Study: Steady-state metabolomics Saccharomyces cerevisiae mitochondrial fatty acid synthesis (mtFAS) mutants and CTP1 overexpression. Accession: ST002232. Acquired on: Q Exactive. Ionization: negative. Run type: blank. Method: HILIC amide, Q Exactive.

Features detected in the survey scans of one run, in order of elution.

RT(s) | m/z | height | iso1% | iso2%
65 | 115.921 | 3.6e6 | 10 | -
65 | 78.959 | 1.7e6 | - | -
65 | 109.041 | 3.5e6 | - | -
65 | 161.914 | 3.0e6 | - | -
65 | 98.025 | 2.9e6 | - | -
65 | 162.894 | 2.8e6 | - | -
65 | 117.929 | 2.2e6 | - | -
65 | 99.926 | 1.3e6 | - | -
65 | 94.981 | 1.0e6 | - | -
65 | 114.934 | 9.9e5 | - | -
65 | 82.030 | 9.4e5 | - | -
65 | 196.885 | 4.5e6 | - | -
65 | 179.883 | 3.1e6 | - | -
65 | 217.003 | 1.7e6 | - | -
65 | 316.779 | 1.6e6 | - | -
65 | 260.839 | 9.6e5 | - | -
65 | 158.939 | 1.2e6 | - | -
65 | 75.009 | 9.8e5 | - | -
66 | 138.971 | 1.1e6 | - | -
66 | 122.036 | 4.5e6 | - | -
66 | 92.026 | 4.4e6 | - | -
66 | 81.046 | 2.0e6 | - | -
66 | 141.021 | 1.2e6 | - | -
66 | 283.264 | 4.2e6 | - | -
66 | 135.895 | 4.2e6 | 14 | 36
66 | 236.817 | 3.4e6 | - | -
66 | 255.233 | 2.5e6 | 21 | -
66 | 132.900 | 2.0e6 | - | -
66 | 165.935 | 1.8e6 | - | -
66 | 213.056 | 9.3e5 | - | -
67 | 82.041 | 3.3e6 | - | -
67 | 82.030 | 6.1e6 | - | -
67 | 81.046 | 4.5e6 | - | -
67 | 107.038 | 2.6e6 | - | -
67 | 91.033 | 2.2e6 | - | -
67 | 106.049 | 1.0e6 | - | -
68 | 252.089 | 1.4e6 | - | -
68 | 295.131 | 1.2e6 | - | -
68 | 320.126 | 1.1e6 | - | -
68 | 324.121 | 1.0e6 | - | -
